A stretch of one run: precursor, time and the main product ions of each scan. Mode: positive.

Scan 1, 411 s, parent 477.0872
[163.0393,16 177.0538,6 185.0266,6 301.0740,100 302.0736,25 317.0566,9]

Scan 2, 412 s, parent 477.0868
[132.0516,2 163.0384,15 177.0557,4 203.0732,2 219.0571,2 301.0700,100 301.2029,3 302.0751,19 303.0665,4 317.0547,3 325.0826,2]

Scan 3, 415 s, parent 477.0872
[163.0384,10 164.0435,1 177.0483,2 286.0332,1 301.0699,100 302.0744,14 303.0741,2 317.0626,1 325.0884,1 326.0889,1]

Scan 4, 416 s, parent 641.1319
[129.0652,5 163.0338,5 163.1382,4 177.0536,31 178.0551,6 303.0482,100 304.0524,24 305.0906,4 325.0892,9 331.0660,4 339.1033,15 340.1052,4]

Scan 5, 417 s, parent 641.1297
[163.0382,7 177.0536,40 178.0529,4 303.0480,100 304.0551,26 305.0461,5 317.0645,5 317.1170,3 321.0880,2 325.0858,4 331.0879,5 339.1219,7 339.2799,2 340.0989,5 485.1529,2]

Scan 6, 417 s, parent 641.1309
[89.0350,3 163.0394,2 177.0548,25 178.0615,5 217.0909,2 303.0500,100 304.0553,20 305.0476,2 305.0958,2 321.0934,3 325.1035,3 331.0734,2 339.0929,6 339.1377,3 494.1175,3]

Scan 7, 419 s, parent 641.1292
[163.0381,3 164.0423,2 177.0547,30 178.0531,3 180.9984,1 287.2341,2 303.0509,100 303.1790,2 304.0552,16 305.0547,5 321.0884,3 323.1075,2 325.0941,2 331.0999,2 339.1049,6 339.1583,3 493.1462,3]

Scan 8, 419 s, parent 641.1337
[147.9501,1 163.0424,4 177.0537,37 178.0592,4 303.0507,100 303.2259,1 304.0472,18 305.0533,3 305.1071,2 317.1584,1 321.1071,2 325.1086,1 331.0975,2 332.0842,2 339.1055,6 340.1022,2 493.1640,3 641.1408,3]

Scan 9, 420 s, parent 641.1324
[145.0262,1 163.0420,1 177.0542,27 178.0583,2 303.0511,100 304.0518,20 305.0532,3 317.0660,2 321.1039,2 331.0956,1 339.1035,6 479.1902,1 493.1365,1 494.1373,1 539.1379,1 641.1304,1]

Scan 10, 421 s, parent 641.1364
[163.0400,3 177.0560,22 178.0604,4 303.0494,100 304.0525,17 304.1971,1 305.0541,3 321.0996,1 331.0769,2 332.0823,1 339.1104,3 340.1060,1 484.2400,1 494.1292,1]

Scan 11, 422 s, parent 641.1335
[86.0279,1 129.0491,1 145.0308,1 163.0374,1 163.0871,1 177.0562,24 178.0531,3 303.0507,100 304.0525,15 305.0544,3 321.0981,2 321.1720,1 331.0802,3 339.1061,4 340.1037,1 465.1172,1 493.1349,2]

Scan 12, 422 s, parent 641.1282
[89.0467,1 153.0592,1 163.0365,2 177.0559,26 178.0598,3 303.0505,100 303.2184,1 304.0506,18 305.0603,3 321.0926,2 325.0836,2 331.0709,3 332.0799,1 339.1122,4 340.0997,2 399.3364,2 440.0351,1 477.0620,1 494.1248,1]

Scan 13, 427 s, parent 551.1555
[103.0708,5 125.0198,4 149.0601,16 150.0647,5 167.0723,8 177.0542,100 178.0616,11 179.0645,5 195.0635,32 219.0641,6 247.0645,9 265.0714,13 307.0997,5 325.1070,7 327.1290,4 335.0964,6 343.1187,11 353.0978,9 371.1119,15 372.0926,6 372.1361,5 389.1362,6]

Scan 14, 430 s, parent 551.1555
[121.0592,6 145.0267,6 149.0661,7 167.0692,8 177.0550,100 178.0571,10 195.0645,46 201.0590,4 219.0637,5 247.0629,10 248.0695,4 265.0667,15 266.0807,4 321.0904,5 325.1048,7 335.0876,4 339.1004,6 343.1189,6 353.0975,10 354.1258,5 371.1151,23 389.1219,8]

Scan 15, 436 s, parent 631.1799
[149.1044,9 163.0383,13 167.0999,5 287.0623,4 303.0463,100 304.0542,10 305.0867,3 325.0946,5 329.1920,3 421.0005,4 613.1854,8 614.1990,3]

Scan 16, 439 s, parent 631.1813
[71.0577,1 77.0380,2 81.0700,2 149.0954,8 163.0397,5 167.1140,2 273.0892,2 287.0660,1 293.1366,1 302.1268,2 303.0510,100 303.1881,2 304.0577,16 305.0584,5 311.1404,3 325.0902,1 329.1636,2 439.5341,2 613.2051,11 614.1894,5]

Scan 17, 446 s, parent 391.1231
[81.0679,5 117.0340,5 121.0669,4 132.0641,4 145.0281,16 149.0598,9 151.0777,4 161.0678,6 177.0557,100 178.0558,30 179.0737,24 195.0659,25 298.1146,5 371.1461,6]

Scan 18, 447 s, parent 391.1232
[81.0700,5 109.0650,3 117.0133,3 121.0641,4 133.0647,2 137.0536,4 145.0304,12 146.0697,2 149.0586,13 151.0767,7 161.0615,6 175.0414,2 177.0557,100 178.0589,15 179.0680,13 180.0653,3 191.1187,3 195.0667,16 196.0657,3 199.0934,3 307.1003,3 353.1172,3]

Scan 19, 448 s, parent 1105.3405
[177.0560,21 178.0583,3 179.0698,15 195.0658,50 196.0710,3 197.0831,27 198.0852,5 323.1063,3 339.1131,4 341.1243,10 359.1414,4 371.1130,7 373.1277,19 374.1273,4 389.1215,5 390.1206,3 391.1375,100 392.1398,18 517.1697,4 535.1746,5 553.1919,25 554.1993,8]

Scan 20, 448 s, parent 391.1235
[81.0704,3 109.0635,5 117.0308,3 121.0638,3 133.0700,4 135.0827,3 145.0297,10 149.0682,3 151.0789,7 159.0421,3 161.0592,6 177.0539,100 178.0563,13 179.0701,11 179.1394,2 180.0702,2 195.0658,14 196.0706,3 197.0836,5 221.1524,2 229.0797,2 264.1636,3]

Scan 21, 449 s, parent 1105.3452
[177.0547,17 179.0700,10 195.0648,38 196.0732,4 197.0818,19 198.0842,4 323.1127,2 339.1068,5 341.1212,10 359.1324,4 371.1094,4 373.1259,19 374.1279,6 389.1235,5 390.1275,3 391.1380,100 392.1397,18 393.1401,3 517.1619,3 535.1791,6 553.1882,19 554.1970,8]

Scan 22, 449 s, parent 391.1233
[81.0661,5 105.0671,3 109.0638,3 133.0603,3 135.0809,3 145.0270,9 146.0262,2 149.0577,5 151.0760,11 152.0739,2 160.0450,2 161.0572,14 177.0543,100 178.0559,9 179.0705,13 180.0709,3 195.0658,18 197.0837,2 201.0533,3 236.0567,2 279.1124,3 327.1116,2]

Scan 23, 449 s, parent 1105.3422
[177.0537,18 179.0697,14 195.0638,48 196.0699,4 197.0802,27 198.0840,3 323.1203,3 339.1093,5 341.1263,10 342.1317,4 359.1352,3 371.1166,3 373.1270,22 374.1308,7 389.1171,4 391.1394,100 392.1420,26 393.1397,5 535.1754,6 535.2383,2 553.1884,26 554.1931,7]

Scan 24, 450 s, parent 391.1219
[81.0762,4 99.0052,3 109.0664,4 117.0298,3 133.0598,3 134.0693,2 145.0288,9 146.0505,2 149.0693,3 151.0783,6 161.0578,11 165.0317,2 177.0529,100 178.0564,14 179.0703,17 180.0749,3 195.0657,21 196.0717,3 197.0782,3 375.8897,3]

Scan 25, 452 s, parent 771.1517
[147.0410,38 148.0536,9 166.0511,5 287.0476,12 288.0950,6 309.0909,8 463.0819,100 464.0891,23]

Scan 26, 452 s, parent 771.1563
[147.0396,29 148.0510,5 225.1733,5 287.0523,3 309.1006,9 463.0844,100 464.0856,19 465.1100,4 767.1859,5]

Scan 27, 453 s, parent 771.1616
[147.0438,32 148.0472,5 165.0575,4 287.0563,7 309.1018,3 310.0935,4 463.0856,100 464.0913,16 465.0751,5 602.6984,4]

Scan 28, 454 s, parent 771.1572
[147.0451,28 148.0445,7 291.0837,3 309.0981,7 432.0782,4 463.0871,100 464.0921,20 464.2827,4 465.0878,6 627.2037,4 629.0737,3 689.6569,4]

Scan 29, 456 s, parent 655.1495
[177.0563,17 317.0648,100 318.0719,14 319.0692,4 319.1323,6 389.1370,6]

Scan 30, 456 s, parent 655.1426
[177.0536,19 178.0773,4 317.0675,100 318.0773,12 319.0865,7]

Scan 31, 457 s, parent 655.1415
[177.0527,30 317.0658,100 318.0653,27 318.1290,9 321.0989,5 339.1126,11]

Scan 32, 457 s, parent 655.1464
[177.0546,27 262.9906,5 279.1216,4 317.0690,100 318.0689,19 319.0805,6 655.1434,4]

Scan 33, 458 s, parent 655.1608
[177.0599,15 317.0642,100 317.2410,4 318.0696,26 319.0591,6 331.2093,3 339.1082,5]

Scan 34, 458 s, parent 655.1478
[97.0580,4 177.0538,31 195.0691,6 303.0443,4 317.0664,100 318.0612,19 318.1371,5 319.0563,10 331.1743,5]

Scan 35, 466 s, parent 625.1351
[137.0746,3 147.0438,11 317.0647,100 318.0656,24]

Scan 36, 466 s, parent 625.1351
[147.0419,14 148.0647,3 163.0383,6 163.0656,2 317.0662,100 318.0649,18 319.0438,2 319.0884,5 479.1147,3]

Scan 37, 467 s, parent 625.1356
[147.0436,15 291.0836,3 315.0623,2 317.0662,100 317.1613,6 318.0699,12 319.0576,3 319.1171,3 319.1929,3]

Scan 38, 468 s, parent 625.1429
[81.0847,2 147.0429,15 165.0614,5 169.1595,2 261.0627,3 291.1121,3 309.1089,3 317.0657,100 318.0691,17 319.0818,3 320.2534,3 326.1170,2]

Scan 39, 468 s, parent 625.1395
[123.0616,2 147.0444,13 163.0294,2 287.0584,2 309.1014,2 317.0664,100 318.0724,12 320.0522,2 625.1304,3]

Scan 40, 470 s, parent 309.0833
[90.0543,5 95.0873,5 111.0410,5 117.0699,4 121.1078,6 135.0458,12 145.0284,6 163.0384,100 164.0419,12 172.1138,5 195.1029,4 245.0732,4]

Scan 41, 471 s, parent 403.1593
[83.0530,6 165.0527,100 166.0489,6 181.0843,17 189.0948,22 219.0781,5 235.1197,5]

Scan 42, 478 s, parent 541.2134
[75.0411,4 93.0694,10 105.0629,4 121.0652,4 121.1006,24 149.0594,51 167.0712,11 167.1068,20 177.0548,100 178.0569,17 195.0629,45 196.0683,5 269.1528,6 293.1685,6 297.1643,6 307.1075,4 325.1431,8 343.1533,28 344.1451,6 361.2404,3]

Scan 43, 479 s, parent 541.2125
[80.0611,2 93.0708,8 97.0294,2 121.1004,8 149.0588,20 149.0961,15 150.0565,3 167.0694,10 167.1031,21 168.1132,4 175.0429,2 177.0532,100 178.0571,12 195.0637,46 196.0626,7 251.1096,3 297.1518,3 307.1400,5 325.1434,7 326.1430,4 343.1499,16 344.1621,4]

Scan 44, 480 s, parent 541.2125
[93.0686,6 121.1037,10 139.1138,4 149.0594,25 149.0943,11 150.0618,4 159.0415,4 167.0687,12 167.1063,19 175.0411,3 177.0540,100 178.0563,7 179.0679,5 195.0655,29 196.0658,4 225.0745,3 297.1483,3 307.1355,5 325.1399,3 343.1496,16 344.1473,6 361.1528,4]

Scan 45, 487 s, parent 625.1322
[85.0322,3 145.0285,3 147.0470,3 163.0564,3 177.0555,39 178.0538,6 287.0538,100 288.0544,20 321.0966,4 322.0889,5 339.1036,8]

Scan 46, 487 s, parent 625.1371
[163.0369,2 177.0536,46 178.0611,3 195.0713,3 287.0554,100 288.0570,16 289.0565,3 317.1232,2 321.0966,3 339.1028,5 433.1484,2 464.1174,2]

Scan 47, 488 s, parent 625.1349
[145.0405,1 163.0372,1 177.0543,51 178.0556,5 287.0538,100 287.1742,1 288.0557,20 289.0603,2 321.1049,5 339.1074,4 340.1051,2 443.7755,1 625.1304,2]

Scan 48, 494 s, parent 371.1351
[94.0355,3 137.0596,100 138.0605,8 138.1557,4 151.0735,11 165.0527,16 189.0986,5 191.1135,5 217.0880,3 217.1346,4 219.1025,4 294.1506,3 311.1972,3 341.1465,8 342.1418,6]

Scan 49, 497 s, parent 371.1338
[107.0860,4 116.0510,5 137.0586,100 138.0616,13 151.0320,5 151.0745,30 152.0765,6 165.0540,21 175.0686,6 179.1033,5 189.0912,8 191.1105,3 199.1260,4 217.0841,7 219.1010,7 341.1523,8]

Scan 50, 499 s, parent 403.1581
[137.1315,10 151.0747,25 153.0914,6 159.0794,5 165.0488,11 166.0864,6 181.0848,25 182.0833,8 195.0639,100 196.0672,6 331.1291,6]

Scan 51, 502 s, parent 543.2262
[81.0676,4 95.0844,4 97.0254,4 121.0641,4 123.1166,15 149.0645,10 159.0357,4 167.0701,10 169.1229,41 170.1273,6 175.0394,8 177.0546,100 178.0577,10 188.1443,7 195.0628,27 317.1778,7 327.1660,15 328.1602,5 345.1704,65 346.1769,6 363.1848,18 364.1934,6]

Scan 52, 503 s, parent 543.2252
[95.0858,4 121.0660,4 123.1190,7 124.1276,4 149.0600,14 159.0423,4 167.0709,7 169.1225,51 170.1251,6 177.0535,100 178.0622,7 179.0617,4 187.1357,11 195.0644,14 299.1641,4 327.1547,10 328.1610,4 345.1739,51 346.1760,15 347.1838,3 363.1808,9 364.1875,4]

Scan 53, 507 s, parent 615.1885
[81.0742,2 149.0933,10 150.0947,3 167.1041,4 287.0573,100 288.0571,16 289.0580,3 293.1305,3 306.1282,3 311.1524,6 312.1447,2 597.1857,10 598.1970,7]

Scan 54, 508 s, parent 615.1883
[149.0962,14 150.0980,2 167.1101,2 287.0555,100 287.2264,1 288.0573,17 289.0639,2 293.1357,3 311.1492,4 312.1490,2 597.1979,15 598.1916,3]

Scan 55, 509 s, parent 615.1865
[121.1006,1 149.0962,15 150.1004,2 167.1094,2 287.0540,100 288.0569,17 289.0598,2 293.1312,2 311.1508,3 312.1489,1 597.1982,9 597.3498,1 598.1957,5 599.2076,1]

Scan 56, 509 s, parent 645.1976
[149.1001,12 167.0998,3 286.0425,3 317.0643,100 318.0697,15 319.0718,3 522.1069,3 627.1977,17 628.2073,4]

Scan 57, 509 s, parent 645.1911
[149.0950,16 150.0969,5 167.1042,4 293.1449,6 311.1497,5 317.0664,100 318.0699,12 627.2117,20 628.2215,9 629.2920,3]

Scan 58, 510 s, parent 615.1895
[81.0665,1 149.0954,16 150.1011,2 167.1078,3 287.0544,100 288.0578,15 293.1339,3 311.1492,4 597.1888,10 598.1969,4]

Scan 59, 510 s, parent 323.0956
[83.0866,3 117.0367,2 129.0546,3 145.0272,34 146.0305,5 163.0416,6 167.0877,3 177.0545,100 178.0579,15 225.1124,2 249.1446,3]

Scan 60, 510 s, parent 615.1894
[149.0954,14 150.0977,2 167.1051,2 287.0546,100 288.0576,14 289.0634,2 293.1385,3 311.1494,5 597.1942,11 598.2083,5 599.1997,2]

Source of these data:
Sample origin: Eremophila perglandulosa
MS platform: micrOTOF-Q II
Material: leaf extract
Phylogenetic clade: h
Setting: eremean
Dataset: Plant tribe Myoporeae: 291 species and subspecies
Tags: Eremophila, Scrophulariaceae, Myoporeae, diterpenoid, serrulatane, viscidane
